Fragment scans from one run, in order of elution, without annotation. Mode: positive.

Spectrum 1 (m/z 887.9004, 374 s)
<mz>102.0708 111.0768 113.0634 117.0956 124.0844 131.0746 133.0903 134.0936 142.0954 144.0818 146.0983 155.1037 159.1055 161.1200 168.1129 175.1025 177.1178 178.1211 190.1262 199.1307 212.1396 219.1303 221.1445 265.1730 309.2008</mz>
<intensity>35 5 6 7 41 10 100 8 3 3 29 33 5 4 14 11 72 7 5 12 4 6 16 6 4</intensity>

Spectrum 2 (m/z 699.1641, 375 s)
<mz>102.0664 111.0714 113.0579 117.0892 124.0790 131.0681 133.0845 134.0867 146.0916 155.0965 159.0985 168.1044 175.0933 177.1097 178.1122 199.1217 221.1347</mz>
<intensity>51 4 5 6 43 7 100 7 29 20 4 8 7 50 4 4 9</intensity>

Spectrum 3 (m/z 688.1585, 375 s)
<mz>102.0662 111.0707 113.0576 117.0892 124.0788 131.0674 133.0841 134.0868 146.0914 155.0965 159.0989 168.1037 175.0931 177.1093 178.1130 199.1210 221.1343</mz>
<intensity>53 4 4 6 45 6 100 5 27 23 4 9 7 46 3 5 9</intensity>

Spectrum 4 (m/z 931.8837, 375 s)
<mz>102.0660 113.0576 115.0738 117.0889 124.0788 131.0685 133.0841 134.0867 146.0912 155.0963 159.0988 161.1148 168.1034 175.0934 177.1096 178.1126 190.1163 199.1224 219.1186 221.1346 243.1467 265.1603</mz>
<intensity>27 5 3 8 28 9 100 6 24 21 6 3 13 10 63 5 5 12 4 17 4 6</intensity>

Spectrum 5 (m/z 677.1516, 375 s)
<mz>102.0657 111.0704 113.0579 115.0736 117.0893 124.0786 131.0678 133.0836 134.0868 146.0910 155.0958 159.0981 168.1040 175.0942 177.1090 178.1125 190.1148 199.1194 221.1328</mz>
<intensity>57 7 5 5 7 48 6 100 6 30 21 5 6 7 52 4 3 3 8</intensity>

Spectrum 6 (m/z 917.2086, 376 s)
<mz>102.0660 113.0584 117.0890 124.0786 131.0681 133.0836 134.0871 146.0912 155.0959 159.0989 161.1153 168.1040 175.0931 177.1094 178.1121 190.1159 199.1222 219.1187 221.1340 265.1590</mz>
<intensity>33 7 6 34 11 100 5 26 27 6 3 13 11 65 4 5 10 5 21 5</intensity>

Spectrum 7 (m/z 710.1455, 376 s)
<mz>102.0625 111.0670 113.0540 117.0846 124.0744 131.0633 133.0795 134.0822 146.0861 155.0909 159.0931 168.0976 175.0871 177.1033 178.1057 199.1147 221.1266</mz>
<intensity>48 4 4 5 38 5 100 5 24 18 3 8 6 48 4 5 8</intensity>

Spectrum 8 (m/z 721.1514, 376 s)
<mz>102.0625 111.0671 113.0536 117.0847 124.0745 131.0629 133.0795 134.0822 146.0862 155.0909 159.0930 168.0981 175.0868 177.1033 178.1061 199.1145 221.1273</mz>
<intensity>46 3 4 6 44 5 100 5 31 21 3 7 6 54 4 6 10</intensity>

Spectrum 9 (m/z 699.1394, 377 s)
<mz>102.0623 111.0674 113.0537 117.0849 124.0742 131.0633 133.0792 134.0820 146.0860 155.0907 159.0938 168.0977 175.0867 177.1027 178.1054 199.1138 221.1262</mz>
<intensity>50 4 3 6 43 5 100 8 26 17 4 7 5 46 5 4 8</intensity>

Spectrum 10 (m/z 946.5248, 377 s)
<mz>102.0622 113.0535 117.0846 124.0742 131.0632 133.0791 134.0825 146.0859 155.0908 159.0926 161.1082 168.0976 175.0864 177.1033 178.1056 190.1100 199.1144 219.1103 221.1268 243.1373 265.1507</mz>
<intensity>24 6 7 30 9 100 7 21 24 4 4 11 9 60 6 4 9 4 15 5 5</intensity>

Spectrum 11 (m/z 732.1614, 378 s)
<mz>102.0631 111.0678 113.0545 117.0858 124.0752 131.0640 133.0803 134.0830 146.0871 155.0920 159.0936 168.0991 175.0875 177.1040 178.1067 199.1157 221.1282</mz>
<intensity>46 3 4 6 43 7 100 6 29 19 3 7 6 50 4 5 10</intensity>

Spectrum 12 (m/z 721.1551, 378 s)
<mz>102.0629 111.0667 117.0854 124.0748 131.0641 133.0798 134.0827 146.0867 155.0918 159.0938 168.0988 175.0882 177.1039 178.1069 199.1161 221.1276</mz>
<intensity>45 3 5 41 6 100 6 28 22 4 8 6 47 3 6 9</intensity>

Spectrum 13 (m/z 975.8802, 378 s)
<mz>102.0626 113.0542 115.0695 117.0853 124.0747 131.0638 133.0797 134.0824 146.0864 155.0915 159.0929 161.1092 168.0982 175.0875 177.1035 178.1065 190.1109 199.1147 219.1117 221.1273 243.1409 265.1527 309.1758</mz>
<intensity>26 5 3 8 31 8 100 6 25 20 5 3 11 10 62 6 5 10 5 16 4 6 4</intensity>

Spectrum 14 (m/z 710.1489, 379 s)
<mz>102.0622 111.0675 113.0532 115.0699 117.0855 124.0750 131.0634 133.0795 134.0819 146.0862 155.0922 159.0952 168.0987 175.0873 177.1035 178.1072 190.1094 199.1155 221.1282 243.1357</mz>
<intensity>47 7 5 4 10 47 8 100 6 35 15 4 8 7 45 5 4 7 10 4</intensity>

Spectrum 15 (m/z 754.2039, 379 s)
<mz>102.0673 111.0719 113.0591 117.0903 124.0802 131.0690 133.0856 134.0881 146.0930 155.0980 168.1054 175.0949 177.1112 178.1138 199.1239 221.1367</mz>
<intensity>44 3 4 7 44 6 100 7 30 21 10 7 54 5 5 10</intensity>

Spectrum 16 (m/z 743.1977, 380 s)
<mz>102.0671 111.0716 113.0592 117.0894 124.0799 131.0695 133.0852 134.0881 146.0926 155.0981 159.1008 168.1057 175.0945 177.1112 178.1136 199.1233 221.1366 265.1623</mz>
<intensity>50 5 5 7 44 6 100 5 32 20 3 10 7 47 4 7 12 3</intensity>

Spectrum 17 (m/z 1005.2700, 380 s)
<mz>102.0669 113.0590 117.0900 124.0797 131.0693 133.0853 134.0883 146.0930 155.0977 157.0853 159.0999 161.1159 168.1058 175.0947 177.1112 178.1142 190.1191 199.1238 219.1206 221.1366 243.1490 265.1626 309.1890</mz>
<intensity>22 5 7 29 8 100 7 22 17 3 4 4 10 11 60 5 6 9 5 17 4 7 4</intensity>

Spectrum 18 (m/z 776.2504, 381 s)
<mz>102.0716 111.0762 113.0638 117.0949 124.0853 131.0748 133.0914 134.0936 146.0991 155.1043 159.1068 168.1130 175.1021 177.1187 178.1211 199.1326 221.1463</mz>
<intensity>44 3 4 7 42 7 100 6 28 20 4 9 8 49 5 6 11</intensity>

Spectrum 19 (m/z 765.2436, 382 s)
<mz>102.0713 111.0772 113.0635 115.0794 117.0950 124.0851 131.0745 133.0911 134.0933 146.0987 155.1047 159.1074 168.1124 175.1031 177.1185 178.1216 190.1256 199.1321 221.1467 265.1745</mz>
<intensity>52 4 4 4 7 50 7 100 6 31 23 4 8 9 52 4 4 8 11 3</intensity>

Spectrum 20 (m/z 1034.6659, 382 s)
<mz>102.0714 113.0639 115.0794 117.0951 124.0853 131.0746 133.0910 134.0937 146.0988 155.1046 159.1066 161.1230 168.1128 175.1028 177.1188 178.1222 190.1256 199.1320 219.1299 221.1462 243.1591 265.1740 309.2015 353.2280</mz>
<intensity>23 6 3 8 28 9 100 6 25 19 5 4 12 11 64 4 5 10 5 20 4 8 4 3</intensity>

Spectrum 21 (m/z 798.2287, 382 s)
<mz>102.0671 111.0718 113.0590 117.0899 124.0800 131.0687 133.0855 134.0879 146.0928 155.0978 159.1001 168.1053 175.0947 177.1109 178.1144 190.1187 199.1236 221.1361 265.1624</mz>
<intensity>43 3 4 7 39 7 100 6 31 21 4 10 7 53 4 4 7 11 4</intensity>

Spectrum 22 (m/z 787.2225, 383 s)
<mz>102.0668 111.0718 113.0581 117.0901 124.0798 131.0691 133.0851 134.0881 146.0924 155.0977 159.1002 168.1057 175.0948 177.1110 178.1131 190.1176 199.1236 221.1364</mz>
<intensity>41 4 5 6 42 9 100 5 30 22 3 10 7 51 4 4 7 11</intensity>

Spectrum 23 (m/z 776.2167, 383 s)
<mz>102.0667 111.0713 113.0589 115.0746 117.0903 124.0798 131.0687 133.0850 134.0879 146.0923 155.0974 159.1009 168.1049 175.0940 177.1108 178.1132 190.1162 199.1235 219.1211 221.1365 265.1611</mz>
<intensity>48 4 4 4 8 47 8 100 7 28 29 4 11 9 60 5 4 8 3 12 4</intensity>

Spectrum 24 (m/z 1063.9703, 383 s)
<mz>102.0667 113.0586 117.0900 124.0796 131.0689 133.0852 134.0878 146.0925 155.0976 159.1004 161.1154 168.1053 175.0945 177.1108 178.1140 190.1183 199.1234 219.1204 221.1369 243.1495 265.1614 309.1877 353.2129</mz>
<intensity>19 5 8 25 9 100 6 22 17 6 5 12 12 58 6 5 9 5 18 3 7 4 3</intensity>

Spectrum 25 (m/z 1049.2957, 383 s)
<mz>102.0666 113.0586 117.0899 124.0797 131.0685 133.0850 134.0879 146.0925 155.0976 159.0996 161.1154 168.1050 175.0948 177.1107 178.1137 190.1183 199.1232 201.1094 212.1295 219.1209 221.1362 243.1492 265.1626 309.1891 397.2399</mz>
<intensity>20 5 9 26 9 100 7 25 17 7 5 12 13 58 6 7 12 3 3 6 20 5 9 3 3</intensity>

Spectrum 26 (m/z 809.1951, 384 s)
<mz>102.0617 111.0664 113.0530 115.0684 117.0845 124.0736 131.0629 133.0786 134.0815 146.0850 155.0897 159.0917 161.1077 168.0972 175.0858 177.1022 178.1055 190.1088 199.1131 221.1254 265.1492</mz>
<intensity>38 4 5 3 7 41 6 100 7 30 21 4 3 11 8 50 4 4 8 11 3</intensity>

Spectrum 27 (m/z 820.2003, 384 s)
<mz>102.0618 111.0659 113.0535 117.0840 124.0735 131.0623 133.0786 134.0813 146.0851 155.0898 159.0921 168.0970 175.0856 177.1021 178.1046 190.1087 199.1131 221.1254 265.1490</mz>
<intensity>42 3 5 6 40 6 100 7 33 23 4 10 8 60 5 4 8 11 4</intensity>

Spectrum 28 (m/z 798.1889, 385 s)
<mz>102.0616 111.0657 113.0529 115.0687 117.0844 124.0735 131.0618 133.0784 134.0812 146.0847 155.0894 159.0925 168.0970 175.0855 177.1018 178.1049 190.1086 199.1131 219.1098 221.1252 265.1497</mz>
<intensity>45 4 6 4 8 49 9 100 11 33 25 5 11 8 61 5 4 9 3 14 3</intensity>

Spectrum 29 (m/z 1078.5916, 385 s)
<mz>102.0615 113.0532 115.0690 117.0840 124.0735 131.0628 133.0784 134.0812 146.0850 155.0896 159.0916 161.1077 168.0967 175.0863 177.1018 178.1046 190.1082 199.1134 212.1218 219.1086 221.1249 243.1366 265.1489 309.1736 353.1949</mz>
<intensity>23 7 4 9 29 10 100 6 26 21 6 5 14 14 67 5 7 11 4 6 22 4 8 5 4</intensity>

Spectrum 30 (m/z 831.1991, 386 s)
<mz>102.0608 111.0657 113.0519 117.0832 124.0724 131.0610 133.0776 134.0799 146.0841 155.0886 159.0912 168.0951 175.0846 177.1006 178.1029 190.1063 199.1121 219.1077 221.1228 265.1467</mz>
<intensity>37 3 5 7 43 7 100 6 29 21 4 11 8 56 5 4 8 4 13 3</intensity>

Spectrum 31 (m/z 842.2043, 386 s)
<mz>102.0609 113.0522 115.0675 117.0827 124.0724 131.0608 133.0775 134.0799 146.0839 155.0886 159.0903 168.0954 175.0842 177.1005 178.1036 190.1068 199.1118 219.1080 221.1234 265.1466</mz>
<intensity>41 5 3 7 40 8 100 6 32 22 4 11 8 57 5 4 8 3 13 4</intensity>

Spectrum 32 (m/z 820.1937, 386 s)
<mz>102.0607 111.0651 113.0519 117.0829 124.0724 131.0609 133.0771 134.0805 146.0836 155.0886 159.0914 168.0951 175.0846 177.1004 178.1037 190.1069 199.1112 221.1237 265.1472</mz>
<intensity>40 5 6 7 44 9 100 7 29 21 4 12 10 58 5 3 9 12 3</intensity>

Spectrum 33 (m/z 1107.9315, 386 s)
<mz>102.0608 113.0514 115.0675 117.0826 124.0725 131.0609 133.0772 134.0802 146.0834 155.0883 157.0743 159.0907 161.1057 168.0950 175.0842 177.1001 178.1028 190.1068 199.1116 219.1069 221.1229 243.1341 265.1471 309.1703 397.2180</mz>
<intensity>20 7 3 10 26 10 100 6 23 15 4 6 4 13 13 67 5 6 9 8 21 5 10 5 3</intensity>

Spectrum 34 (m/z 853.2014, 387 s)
<mz>102.0599 111.0642 113.0507 117.0820 124.0712 131.0599 133.0761 134.0788 146.0822 155.0868 159.0891 168.0936 175.0827 177.0985 178.1012 190.1050 199.1099 221.1209 265.1438</mz>
<intensity>39 3 5 8 38 8 100 6 29 25 4 13 8 60 5 4 9 12 4</intensity>

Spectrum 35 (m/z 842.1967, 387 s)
<mz>102.0595 111.0636 113.0508 115.0659 117.0816 124.0709 131.0596 133.0756 134.0785 146.0819 155.0866 159.0885 168.0934 175.0823 177.0983 178.1008 190.1042 199.1091 221.1212 265.1436</mz>
<intensity>40 3 4 3 8 44 6 100 5 31 23 5 11 9 54 5 4 7 12 4</intensity>

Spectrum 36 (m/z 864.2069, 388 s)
<mz>102.0597 113.0511 117.0819 124.0711 131.0593 133.0760 134.0786 146.0823 155.0870 159.0890 168.0938 175.0827 177.0986 178.1012 190.1054 199.1094 219.1045 221.1208 265.1433</mz>
<intensity>39 5 7 40 8 100 5 32 23 4 12 8 61 5 6 9 4 14 4</intensity>

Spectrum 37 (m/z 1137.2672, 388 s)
<mz>102.0596 113.0506 115.0660 117.0815 124.0708 131.0597 133.0756 134.0788 146.0818 155.0864 157.0735 159.0885 161.1033 168.0936 175.0823 177.0983 178.1012 190.1045 199.1099 219.1044 221.1210 243.1316 265.1441 309.1674 353.1893</mz>
<intensity>20 6 3 11 23 14 100 8 24 16 4 5 5 11 14 74 5 5 10 6 23 6 8 5 4</intensity>

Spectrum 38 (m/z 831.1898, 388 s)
<mz>102.0594 111.0630 113.0498 115.0670 117.0814 124.0710 131.0594 133.0753 134.0784 146.0819 155.0865 159.0877 161.1036 168.0941 175.0832 177.0981 178.1010 190.1027 199.1091 221.1201 265.1420</mz>
<intensity>50 4 6 3 11 38 9 100 9 38 25 5 5 12 10 58 5 4 11 15 4</intensity>

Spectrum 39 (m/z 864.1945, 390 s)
<mz>102.0581 111.0623 113.0492 115.0644 117.0799 124.0690 131.0579 133.0736 134.0762 146.0801 155.0842 159.0874 168.0916 175.0796 177.0956 178.0988 190.1012 199.1071 219.1018 221.1172 265.1410</mz>
<intensity>40 4 5 3 9 38 9 100 6 32 22 4 14 11 57 5 6 7 5 16 4</intensity>

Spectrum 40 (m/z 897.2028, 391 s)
<mz>102.0570 113.0480 115.0631 117.0789 124.0680 131.0563 133.0725 134.0755 146.0786 155.0830 159.0849 168.0895 175.0778 177.0944 178.0972 190.0997 199.1045 219.0996 221.1159 265.1378</mz>
<intensity>36 7 3 9 41 8 100 7 32 22 4 13 9 58 5 6 10 5 15 4</intensity>

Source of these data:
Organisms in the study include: Homo sapiens, Rattus norvegicus
Instrument: maXis
Preparation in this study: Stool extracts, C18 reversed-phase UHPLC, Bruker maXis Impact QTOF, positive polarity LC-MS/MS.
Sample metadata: material: stool; method: C18 RP-UHPLC, positive mode, Bruker maXis Impact
Dataset: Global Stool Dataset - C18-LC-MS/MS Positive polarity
